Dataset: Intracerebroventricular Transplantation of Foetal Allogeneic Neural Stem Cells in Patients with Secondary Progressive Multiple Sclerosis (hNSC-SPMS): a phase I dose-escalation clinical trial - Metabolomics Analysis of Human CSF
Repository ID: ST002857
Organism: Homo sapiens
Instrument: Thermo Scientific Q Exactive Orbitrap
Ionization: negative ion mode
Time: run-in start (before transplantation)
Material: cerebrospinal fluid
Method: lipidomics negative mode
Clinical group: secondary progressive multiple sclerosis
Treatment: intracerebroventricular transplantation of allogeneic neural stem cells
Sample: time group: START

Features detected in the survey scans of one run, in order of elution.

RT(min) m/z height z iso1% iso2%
0.06 299.162 6.5e3 - - -
0.06 344.039 7.6e3 - - -
0.07 223.128 7.9e3 - - -
0.08 324.193 9.9e3 - - -
0.08 466.112 9.8e3 - - -
0.08 173.046 8.2e3 - - -
0.08 149.035 6.9e3 - - -
0.08 182.101 7.5e3 - - -
0.10 237.993 1.0e4 - - -
0.10 281.187 7.8e3 - - -
0.10 272.861 7.2e3 - - -
0.11 172.087 8.1e3 - - -
0.11 226.109 8.1e3 - - -
0.11 345.035 7.9e3 - - -
0.11 327.193 6.9e3 - - -
0.12 202.939 9.3e3 - - -
0.12 189.066 8.8e3 - - -
0.12 225.135 7.6e3 - - -
0.12 320.198 8.4e3 - - -
0.12 522.084 8.0e3 - - -
0.12 201.103 7.9e3 - - -
0.13 299.151 1.0e4 - - -
0.13 159.938 7.8e3 - - -
0.13 249.144 7.8e3 - - -
0.13 316.178 7.5e3 - - -
0.13 159.102 7.3e3 - - -
0.13 208.098 7.2e3 - - -
0.14 256.130 7.1e3 - - -
0.14 304.167 9.5e3 - - -
0.14 303.147 9.3e3 - - -
0.14 214.109 8.3e3 - - -
0.14 155.061 7.2e3 - - -
0.15 133.051 8.6e3 - - -
0.19 270.961 1.1e5 - - -
0.22 816.472 1.1e5 - - -
0.22 286.772 9.9e4 - - -
0.24 644.592 1.0e5 - - -
0.24 450.952 9.1e4 - - -
0.24 446.759 7.3e4 - - -
0.26 424.711 1.1e5 - - -
0.26 580.642 1.1e5 - - -
0.26 354.799 1.1e5 - - -
0.26 570.689 1.1e5 - - -
0.26 690.602 1.1e5 - - -
0.26 205.017 1.0e5 - - -
0.26 710.735 1.0e5 - - -
0.26 472.713 9.6e4 - - -
0.26 436.802 9.6e4 - - -
0.26 370.945 9.5e4 - - -
0.26 572.113 9.5e4 - - -
0.26 645.132 9.3e4 - - -
0.26 320.884 9.3e4 - - -
0.26 308.820 8.4e4 - - -
0.28 740.772 1.1e5 - - -
0.28 332.838 1.1e5 - - -
0.28 516.725 1.1e5 - - -
0.28 676.738 1.1e5 - - -
0.28 576.681 1.1e5 - - -
0.28 786.863 1.0e5 - - -
0.28 748.643 9.6e4 - - -
0.28 532.756 9.5e4 - - -
0.28 530.785 9.1e4 - - -
0.28 474.996 9.1e4 - - -
0.28 324.922 8.8e4 - - -
0.28 820.777 8.3e4 - - -
0.28 576.877 8.0e4 - - -
0.28 496.759 7.9e4 - - -
0.28 866.868 7.5e4 - - -
0.30 412.845 1.1e5 - - -
0.30 258.848 1.1e5 - - -
0.30 588.942 1.1e5 - - -
0.30 578.874 1.1e5 - - -
0.30 348.967 1.1e5 - - -
0.30 316.807 1.1e5 - - -
0.30 354.912 1.0e5 - - -
0.30 239.077 1.0e5 - - -
0.30 460.849 9.5e4 - - -
0.30 436.914 7.9e4 - - -
0.32 670.862 1.1e5 - - -
0.32 624.940 1.1e5 - - -
0.32 518.917 9.5e4 - - -
0.32 600.921 8.5e4 - - -
0.34 648.984 1.1e5 - - -
0.34 626.854 1.1e5 - - -
0.34 774.996 1.1e5 - - -
0.34 486.892 1.0e5 - - -
0.34 544.850 1.0e5 - - -
0.34 253.031 9.4e4 - - -
0.34 512.973 7.0e4 - - -
0.36 985.009 1.1e5 - - -
0.36 537.017 1.1e5 - - -
0.36 592.940 1.0e5 - - -
0.36 568.978 9.6e4 - - -
0.36 209.004 9.5e4 - - -
0.36 624.882 9.4e4 - - -
0.36 706.968 9.0e4 - - -
0.36 674.943 8.9e4 - - -
0.36 730.931 8.8e4 - - -
0.36 836.947 8.5e4 - - -
0.36 224.934 8.5e4 - - -
0.36 198.892 8.5e4 - - -
0.36 820.922 8.4e4 - - -
0.36 500.952 8.3e4 - - -
0.36 860.997 8.2e4 - - -
0.36 510.936 8.2e4 - - -
0.36 542.878 7.9e4 - - -
0.36 984.930 7.5e4 - - -
0.36 731.012 7.4e4 - - -
0.36 360.990 6.4e4 - - -
0.36 926.968 6.3e4 - - -
0.36 812.937 6.3e4 - - -
0.36 428.933 5.7e4 - - -
0.36 568.921 5.5e4 - - -
0.38 127.000 1.1e5 - - -
0.38 762.962 1.1e5 - - -
0.38 738.918 1.0e5 - - -
0.38 442.993 9.5e4 - - -
0.38 524.996 9.3e4 - - -
0.38 754.977 7.7e4 - - -
0.38 484.921 7.3e4 - - -
0.38 844.966 7.0e4 - - -
0.38 630.961 6.4e4 - - -
0.38 642.981 6.2e4 - - -
0.38 1008.970 5.8e4 - - -
0.38 606.916 5.2e4 - - -
0.40 598.955 1.1e5 - - -
0.40 396.972 7.2e4 - - -
0.40 204.970 7.2e4 - - -
0.40 434.949 6.9e4 - - -
0.40 344.958 6.8e4 - - -
0.40 352.946 6.6e4 - - -
0.40 516.952 6.2e4 - - -
0.40 638.947 3.3e4 - - -
0.41 224.032 8.9e4 - - -
0.41 560.978 7.2e4 - - -
0.41 331.000 6.1e4 - - -
0.41 227.101 5.4e4 - - -
0.41 145.097 5.3e4 - - -
0.41 529.038 4.8e4 - - -
0.41 206.093 4.6e4 - - -
0.41 346.929 3.4e4 - - -
0.41 232.109 3.3e4 - - -
0.41 635.002 2.9e4 - - -
0.41 189.078 2.8e4 - - -
0.41 717.005 2.2e4 - - -
0.42 447.035 1.1e5 - - -
0.42 166.098 4.8e4 - - -
0.42 220.109 4.3e4 - - -
0.42 153.066 4.0e4 - - -
0.42 229.109 3.6e4 - - -
0.42 255.108 3.3e4 - - -
0.42 231.090 2.9e4 - - -
0.42 215.093 2.9e4 - - -
0.42 192.077 2.9e4 - - -
0.42 259.121 2.7e4 - - -
0.42 252.135 2.6e4 - - -
0.42 159.067 2.5e4 - - -
0.42 218.093 2.2e4 - - -
0.43 314.969 4.6e4 - - -
0.43 205.109 4.6e4 - - -
0.43 203.093 4.1e4 - - -
0.43 287.152 2.7e4 - - -
0.43 289.167 2.3e4 - - -
0.43 183.077 2.1e4 - - -
0.44 381.010 4.9e4 - - -
0.44 192.114 4.8e4 - - -
0.44 463.012 4.8e4 - - -
0.44 173.104 3.7e4 - - -
0.44 321.120 2.9e4 - - -
0.44 262.098 2.5e4 - - -
0.44 302.917 2.1e4 - - -
0.44 543.120 1.8e4 - - -
0.44 194.093 4.8e4 - - -
0.44 242.176 4.6e4 - - -
0.44 262.102 3.7e4 - - -
0.44 176.980 3.4e4 - - -
0.44 263.095 3.1e4 - - -
0.44 545.015 3.0e4 - - -
0.44 399.980 2.3e4 - - -
0.44 237.136 2.2e4 - - -
0.44 611.041 1.8e4 - - -
0.45 299.006 7.3e4 - - -
0.45 208.109 4.8e4 - - -
0.45 196.109 3.1e4 - - -
0.45 231.125 3.1e4 - - -
0.45 260.141 3.0e4 - - -
0.45 481.983 2.3e4 - - -
0.45 449.032 1.9e4 - - -
0.45 259.083 1.8e4 - - -
0.46 161.071 3.2e4 - - -
0.46 261.136 3.2e4 - - -
0.46 175.062 1.9e4 - - -
0.46 226.120 1.7e4 - - -
0.46 178.977 1.6e4 - - -
0.46 127.050 1.3e4 - - -
0.46 246.101 1.3e4 - - -
0.46 169.097 5.9e4 - - -
0.46 192.958 2.6e4 - - -
0.46 367.028 2.1e4 - - -
0.46 270.079 1.5e4 - - -
